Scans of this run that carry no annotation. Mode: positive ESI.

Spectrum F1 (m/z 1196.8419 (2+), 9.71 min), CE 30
>20%: m/z 184.0734; 633.4901
5-20%: m/z 194.0665

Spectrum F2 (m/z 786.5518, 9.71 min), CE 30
>20%: m/z 184.0732; 185.0764; 186.0780
5-20%: m/z 187.0811; 146.9818; 86.0968
<5%: m/z 205.8195; 570.5385; 617.2875; 418.6696; 104.1071

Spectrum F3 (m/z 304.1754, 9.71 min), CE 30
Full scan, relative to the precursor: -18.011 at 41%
>20%: m/z 292.8507; 75.3813; 71.8923; 109.5239

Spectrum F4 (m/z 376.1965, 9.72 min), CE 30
>20%: m/z 120.2456; 262.4991; 177.0978; 149.2274; 78.5648

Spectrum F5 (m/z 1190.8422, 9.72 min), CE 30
>20%: m/z 184.0736; 260.6104; 287.5630

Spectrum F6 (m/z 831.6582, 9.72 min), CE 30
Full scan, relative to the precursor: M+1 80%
>20%: m/z 184.0732
<5%: m/z 124.9996

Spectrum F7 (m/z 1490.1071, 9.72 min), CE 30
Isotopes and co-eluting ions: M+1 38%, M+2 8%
>20%: m/z 184.0732; 185.0761
5-20%: m/z 186.0777; 184.0526; 747.5674; 746.5655
<5%: m/z 198.0891; 535.2064

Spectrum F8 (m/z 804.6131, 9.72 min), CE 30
>20%: m/z 146.9816; 621.4855; 184.0735; 745.4771; 86.0963; 599.5029
5-20%: m/z 622.4894; 600.5099
<5%: m/z 95.0852; 465.2393; 746.4860; 121.1005; 107.0862; 553.8093

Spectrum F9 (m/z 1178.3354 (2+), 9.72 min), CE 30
>20%: m/z 184.0734
5-20%: m/z 1972.8181; 449.0932; 1391.0768; 304.5808; 210.7320; 257.8439; 193.3553

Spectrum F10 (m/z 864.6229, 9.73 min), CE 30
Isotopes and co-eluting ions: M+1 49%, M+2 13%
>20%: m/z 184.0731
<5%: m/z 806.5679; 523.9817; 522.3244; 162.8120; 401.7222

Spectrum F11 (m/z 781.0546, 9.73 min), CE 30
>20%: m/z 184.0732
<5%: m/z 185.0769; 86.0964; 611.5043; 146.9815; 125.0000

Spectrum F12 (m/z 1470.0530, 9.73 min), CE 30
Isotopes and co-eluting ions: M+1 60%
>20%: m/z 184.0732
5-20%: m/z 184.0527; 1235.7526

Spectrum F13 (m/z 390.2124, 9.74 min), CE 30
>20%: m/z 149.0230
5-20%: m/z 157.8425; 119.0345; 104.0587

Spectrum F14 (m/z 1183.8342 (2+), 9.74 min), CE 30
>20%: m/z 184.0733; 1730.9862; 502.3286; 496.8145
5-20%: m/z 449.4529; 207.1664

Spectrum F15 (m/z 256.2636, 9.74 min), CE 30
>20%: m/z 256.2626; 220.3093; 107.1522
5-20%: m/z 61.8013; 54.5108

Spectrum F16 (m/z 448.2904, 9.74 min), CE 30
>20%: m/z 88.1121; 429.1783; 400.9220; 108.9489; 232.7856

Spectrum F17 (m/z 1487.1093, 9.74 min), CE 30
>20%: m/z 184.0732
5-20%: m/z 744.5536
<5%: m/z 782.5677; 198.0892; 1092.9613

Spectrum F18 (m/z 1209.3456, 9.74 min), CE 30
>20%: m/z 184.0737; 146.9830; 1180.2998; 315.8257; 181.8246

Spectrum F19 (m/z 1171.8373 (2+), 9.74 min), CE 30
>20%: m/z 184.0735
5-20%: m/z 605.6705

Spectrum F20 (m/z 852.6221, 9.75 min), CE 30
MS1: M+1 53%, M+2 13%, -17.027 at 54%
>20%: m/z 184.0731
5-20%: m/z 794.5663
<5%: m/z 201.9120; 690.3325; 416.0799; 264.3321; 147.1889

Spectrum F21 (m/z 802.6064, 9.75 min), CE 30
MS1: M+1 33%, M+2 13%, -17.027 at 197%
>20%: m/z 184.0733
5-20%: m/z 744.5458
<5%: m/z 368.7246; 619.4807; 151.8592; 583.5157

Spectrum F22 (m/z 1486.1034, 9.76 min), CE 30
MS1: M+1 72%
>20%: m/z 184.0731
5-20%: m/z 705.8892; 660.6193; 413.0614; 465.2914

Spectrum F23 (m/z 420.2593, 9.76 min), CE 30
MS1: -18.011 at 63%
>20%: m/z 318.0690; 60.7758; 70.3418; 75.7788; 181.2397; 62.7624

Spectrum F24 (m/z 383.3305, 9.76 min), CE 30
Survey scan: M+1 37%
>20%: m/z 383.3308; 211.5354; 56.3267
5-20%: m/z 148.0810

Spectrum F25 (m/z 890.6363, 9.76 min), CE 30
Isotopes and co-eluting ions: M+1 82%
>20%: m/z 184.0732
5-20%: m/z 832.5793; 94.4803
<5%: m/z 163.7277; 176.3887; 138.3677

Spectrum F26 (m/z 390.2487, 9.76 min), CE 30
>20%: m/z 149.0235
5-20%: m/z 88.1121; 302.4210

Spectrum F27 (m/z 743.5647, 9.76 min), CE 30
>20%: m/z 184.0734
<5%: m/z 86.0962; 124.9997

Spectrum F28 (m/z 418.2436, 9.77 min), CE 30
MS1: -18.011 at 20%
>20%: m/z 63.2910; 67.9762; 191.5251; 406.8435

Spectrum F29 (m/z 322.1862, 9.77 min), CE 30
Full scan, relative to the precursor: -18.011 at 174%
>20%: m/z 57.0335; 221.6637; 125.7200; 82.4495; 54.5236; 50.7330; 248.3945; 50.0244; 58.5195

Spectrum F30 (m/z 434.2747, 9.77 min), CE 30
>20%: m/z 104.8352; 218.2626; 162.5301; 100.4437; 57.4195; 147.6405; 152.8751

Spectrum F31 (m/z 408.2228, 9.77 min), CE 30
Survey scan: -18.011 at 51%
>20%: m/z 53.9092; 386.8581; 74.5053; 116.2558; 116.2844; 107.6081; 58.0244

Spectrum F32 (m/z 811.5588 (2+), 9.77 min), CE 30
>20%: m/z 184.0735
5-20%: m/z 282.3622; 170.6619; 284.3885; 229.0233

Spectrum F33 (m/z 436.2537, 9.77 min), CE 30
>20%: m/z 149.0239; 50.7642; 56.7377; 50.3435; 95.7914; 186.4823; 416.6436

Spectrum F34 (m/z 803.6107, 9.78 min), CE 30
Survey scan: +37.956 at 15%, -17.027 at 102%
>20%: m/z 621.4858; 146.9816; 184.0733; 745.4791; 599.5026; 86.0963
<5%: m/z 185.0771; 468.7036; 121.1006; 291.9861; 138.0809; 286.2169

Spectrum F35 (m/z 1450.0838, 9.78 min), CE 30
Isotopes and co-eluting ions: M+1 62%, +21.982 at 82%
>20%: m/z 184.0730
5-20%: m/z 446.7883; 763.9271; 1175.1064

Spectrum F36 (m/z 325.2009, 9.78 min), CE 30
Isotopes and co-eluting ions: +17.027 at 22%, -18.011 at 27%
>20%: m/z 226.5360; 69.1009; 96.5801; 57.9077; 267.0064; 83.4127; 102.2591

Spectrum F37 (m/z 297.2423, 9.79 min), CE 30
>20%: m/z 294.4986; 82.6260; 117.1795; 208.8381; 70.8525; 117.4964; 124.0376; 251.6535; 57.2407

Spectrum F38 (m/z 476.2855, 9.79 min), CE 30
>20%: m/z 206.8572; 67.9780; 127.8649; 53.8991; 447.2110

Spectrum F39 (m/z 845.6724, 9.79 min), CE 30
>20%: m/z 184.0739; 222.9684; 219.1648

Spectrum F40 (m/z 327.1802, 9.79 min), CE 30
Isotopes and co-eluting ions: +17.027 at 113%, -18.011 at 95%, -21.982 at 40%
>20%: m/z 107.8949; 109.8220; 109.9762; 172.6369; 86.9603

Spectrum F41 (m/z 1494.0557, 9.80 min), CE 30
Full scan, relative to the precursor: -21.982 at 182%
>20%: m/z 184.0731
5-20%: m/z 683.5784; 512.6235; 581.0865

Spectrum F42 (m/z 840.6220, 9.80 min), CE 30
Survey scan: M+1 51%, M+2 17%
>20%: m/z 184.0732
5-20%: m/z 782.5726
<5%: m/z 185.0753; 657.4939; 101.9275; 226.7517; 92.0089

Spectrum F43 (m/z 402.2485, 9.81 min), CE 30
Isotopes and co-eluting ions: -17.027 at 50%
>20%: m/z 88.1119; 207.2386; 125.8717; 294.8538

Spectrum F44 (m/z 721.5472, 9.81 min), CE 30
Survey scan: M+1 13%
>20%: m/z 184.0732; 185.0767; 186.0775
<5%: m/z 504.5319; 721.5468; 697.9760; 373.0415; 370.1312; 535.6613; 421.3862; 353.4023; 318.7042; 217.2716; 86.0370

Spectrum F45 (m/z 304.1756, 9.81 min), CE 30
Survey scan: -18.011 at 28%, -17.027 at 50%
>20%: m/z 150.2610; 61.0983; 73.8646; 149.9824; 121.2994; 202.7812

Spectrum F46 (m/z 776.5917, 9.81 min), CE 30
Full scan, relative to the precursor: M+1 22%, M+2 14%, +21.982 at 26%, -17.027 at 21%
>20%: m/z 184.0730
5-20%: m/z 635.4993; 229.9631; 689.7171

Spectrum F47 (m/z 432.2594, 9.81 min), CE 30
>20%: m/z 88.1121; 204.1116; 358.6548; 62.7763; 106.5005; 155.7585; 156.2964; 85.7064

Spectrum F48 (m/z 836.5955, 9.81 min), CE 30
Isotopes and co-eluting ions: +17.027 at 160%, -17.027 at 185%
>20%: m/z 184.0732; 185.0766; 186.0780
5-20%: m/z 187.0811
<5%: m/z 110.0276; 665.0137

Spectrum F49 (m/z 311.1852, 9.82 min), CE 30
>20%: m/z 56.2896; 174.6887; 76.6153; 228.9906; 290.8457; 77.5147; 59.8319

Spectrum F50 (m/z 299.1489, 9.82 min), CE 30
>20%: m/z 139.6548; 112.2418; 135.5609; 84.1489; 151.8027

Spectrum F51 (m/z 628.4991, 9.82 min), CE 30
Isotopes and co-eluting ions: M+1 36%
>20%: m/z 195.1385; 512.2495; 295.0274; 196.1864; 308.9581; 176.8366

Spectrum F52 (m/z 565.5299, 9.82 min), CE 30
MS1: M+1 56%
>20%: m/z 185.1281; 565.5286
5-20%: m/z 116.0704; 531.4307

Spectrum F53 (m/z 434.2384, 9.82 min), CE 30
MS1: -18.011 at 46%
>20%: m/z 88.1124; 219.8623; 157.8395; 67.9111

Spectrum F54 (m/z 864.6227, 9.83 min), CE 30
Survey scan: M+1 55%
>20%: m/z 184.0733
5-20%: m/z 200.8655; 230.2608; 103.0938; 108.9718; 426.4081; 209.9580; 227.9339; 572.4419

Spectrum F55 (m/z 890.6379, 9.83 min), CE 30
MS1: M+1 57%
>20%: m/z 184.0734
5-20%: m/z 185.0768; 275.8200; 93.3921

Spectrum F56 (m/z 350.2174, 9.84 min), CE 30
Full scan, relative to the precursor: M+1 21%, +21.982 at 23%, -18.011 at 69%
>20%: m/z 133.1064; 248.0059; 262.0642; 70.9843; 62.9773

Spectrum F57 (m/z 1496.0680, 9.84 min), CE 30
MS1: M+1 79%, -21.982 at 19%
>20%: m/z 184.0731
5-20%: m/z 185.0781; 1439.2401; 783.5601

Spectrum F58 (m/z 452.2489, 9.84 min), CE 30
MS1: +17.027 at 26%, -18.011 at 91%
>20%: m/z 63.0335; 75.9756; 71.4186; 82.2014

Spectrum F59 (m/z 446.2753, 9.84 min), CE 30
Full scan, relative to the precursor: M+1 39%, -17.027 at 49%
>20%: m/z 301.4834; 404.7360; 68.9678; 96.5562

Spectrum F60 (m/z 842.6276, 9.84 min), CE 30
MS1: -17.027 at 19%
>20%: m/z 184.0733; 659.5015; 146.9813
5-20%: m/z 185.0776; 783.4816; 701.8998; 196.1844

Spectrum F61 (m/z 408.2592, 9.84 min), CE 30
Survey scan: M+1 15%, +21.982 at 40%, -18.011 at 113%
>20%: m/z 237.7939; 179.8208; 234.2527; 253.1371

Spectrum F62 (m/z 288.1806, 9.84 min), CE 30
>20%: m/z 106.0863; 281.3827; 112.9227; 52.8505; 135.2676

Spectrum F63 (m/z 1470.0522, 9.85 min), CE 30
>20%: m/z 184.0732
5-20%: m/z 471.1055; 1413.2515

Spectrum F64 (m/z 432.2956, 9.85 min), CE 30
>20%: m/z 88.1119; 137.9313; 363.6670; 76.2803

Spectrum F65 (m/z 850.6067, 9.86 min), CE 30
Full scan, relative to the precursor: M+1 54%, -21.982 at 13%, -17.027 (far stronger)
>20%: m/z 623.5039; 170.0573; 339.2882
5-20%: m/z 624.5085; 184.0724; 107.0861; 102.1272
<5%: m/z 131.8565; 414.9512

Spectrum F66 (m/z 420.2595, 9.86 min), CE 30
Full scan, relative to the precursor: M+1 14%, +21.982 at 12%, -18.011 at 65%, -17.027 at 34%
>20%: m/z 84.4725; 170.3345; 96.6861; 107.8290; 122.4903; 128.8936; 148.0568

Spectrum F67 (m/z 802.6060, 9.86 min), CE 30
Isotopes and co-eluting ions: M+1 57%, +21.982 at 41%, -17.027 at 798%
>20%: m/z 184.0737
5-20%: m/z 548.3611; 360.7703; 226.8275; 463.4919; 221.9482; 208.8960

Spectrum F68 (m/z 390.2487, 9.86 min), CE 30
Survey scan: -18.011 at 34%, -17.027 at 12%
>20%: m/z 149.0232
5-20%: m/z 167.0339; 57.0697; 116.0735; 263.3289; 369.3336; 111.0178

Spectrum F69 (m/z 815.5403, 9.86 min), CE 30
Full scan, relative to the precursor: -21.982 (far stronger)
>20%: m/z 633.4850; 815.5459; 146.9821; 192.0397; 184.0733; 86.0963; 181.1216; 439.9653

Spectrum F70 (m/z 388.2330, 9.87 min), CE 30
>20%: m/z 88.1122; 247.6788; 235.5881; 108.7273; 77.2668; 113.8775

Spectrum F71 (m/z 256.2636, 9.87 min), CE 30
>20%: m/z 256.2640; 95.7419; 132.1825; 67.4836; 154.6281; 67.6090

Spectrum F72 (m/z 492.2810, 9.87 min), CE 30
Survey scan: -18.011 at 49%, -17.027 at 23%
>20%: m/z 93.9988; 132.6998; 91.9475

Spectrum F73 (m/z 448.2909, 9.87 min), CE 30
>20%: m/z 88.1118; 58.0235; 86.1034; 355.3453; 102.0409

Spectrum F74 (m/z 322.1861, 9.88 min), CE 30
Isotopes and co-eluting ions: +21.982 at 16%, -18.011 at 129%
>20%: m/z 64.6639; 196.4915; 67.4248; 96.3102; 101.5615; 250.1376

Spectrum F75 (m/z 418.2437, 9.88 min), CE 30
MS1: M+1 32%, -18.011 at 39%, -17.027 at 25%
>20%: m/z 57.5586; 185.9145; 115.5125

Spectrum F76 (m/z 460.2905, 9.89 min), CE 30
>20%: m/z 159.0657; 383.3203; 88.1120; 254.8731; 116.9961; 112.1133; 55.9071

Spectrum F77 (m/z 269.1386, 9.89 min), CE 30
>20%: m/z 61.3720; 51.4333; 169.9562; 134.9564; 129.8494

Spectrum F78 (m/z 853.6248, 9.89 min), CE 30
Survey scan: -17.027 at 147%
>20%: m/z 671.5020; 146.9816; 795.4900; 184.0727
5-20%: m/z 649.5220
<5%: m/z 185.0761; 109.1010; 242.1309

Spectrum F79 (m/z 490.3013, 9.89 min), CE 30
>20%: m/z 246.1266; 166.8993; 109.9458; 164.0285; 101.0255

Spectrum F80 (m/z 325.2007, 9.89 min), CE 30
>20%: m/z 200.0796; 278.9014; 277.8381; 67.9345

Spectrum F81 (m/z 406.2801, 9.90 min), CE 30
>20%: m/z 61.2933; 131.0069; 99.0437; 128.8502; 107.3282; 118.1918

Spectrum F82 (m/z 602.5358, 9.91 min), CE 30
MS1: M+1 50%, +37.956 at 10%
>20%: m/z 97.1011; 164.0522; 130.9545; 64.0695; 553.6486; 111.1162; 249.0936

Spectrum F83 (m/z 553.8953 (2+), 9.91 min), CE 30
>20%: m/z 340.3217; 453.8435; 553.8948; 123.1167; 284.1859; 811.0200; 577.4606; 454.3445; 485.2903; 124.6089; 168.1283; 142.9797; 274.8645

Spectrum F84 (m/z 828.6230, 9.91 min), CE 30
>20%: m/z 645.4854; 146.9818; 184.0732; 769.4756
5-20%: m/z 646.4830; 623.5070
<5%: m/z 339.2910; 487.2221; 645.3472; 95.0858; 214.9205

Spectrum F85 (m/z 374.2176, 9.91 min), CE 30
>20%: m/z 102.0024; 63.9214; 61.9738; 80.9734

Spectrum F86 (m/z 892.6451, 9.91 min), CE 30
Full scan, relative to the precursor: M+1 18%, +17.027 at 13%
>20%: m/z 184.0737; 623.5025; 339.2904; 201.0978; 136.9608; 180.2208; 231.8757; 336.7625; 317.2057

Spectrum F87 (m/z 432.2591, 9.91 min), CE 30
>20%: m/z 88.1121; 244.7504; 94.0958; 167.0659

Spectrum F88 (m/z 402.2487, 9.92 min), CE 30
>20%: m/z 94.5607; 101.9676; 81.0613; 81.3486

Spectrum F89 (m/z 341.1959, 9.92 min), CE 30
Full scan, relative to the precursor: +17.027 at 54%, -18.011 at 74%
>20%: m/z 221.9253; 104.9634; 167.0013; 80.3943; 255.5085; 60.3867; 141.6363

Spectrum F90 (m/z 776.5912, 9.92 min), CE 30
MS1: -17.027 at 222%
>20%: m/z 184.0738
5-20%: m/z 591.2267; 286.1825; 85.0804

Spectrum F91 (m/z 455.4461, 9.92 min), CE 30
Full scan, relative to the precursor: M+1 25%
>20%: m/z 210.8706; 95.7499; 326.9227; 52.6423; 63.9986; 87.4951; 51.4315

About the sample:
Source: Caenorhabditis elegans
Mass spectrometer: Thermo Orbitrap ID-X Tribrid
Method: positive mode lipidomics, C18
Medium: NGM plates with OP50, 51 mM NaCl
Genotype: wild type
Material: whole worms (day 1 adults)
Time: day 1 adult
Sample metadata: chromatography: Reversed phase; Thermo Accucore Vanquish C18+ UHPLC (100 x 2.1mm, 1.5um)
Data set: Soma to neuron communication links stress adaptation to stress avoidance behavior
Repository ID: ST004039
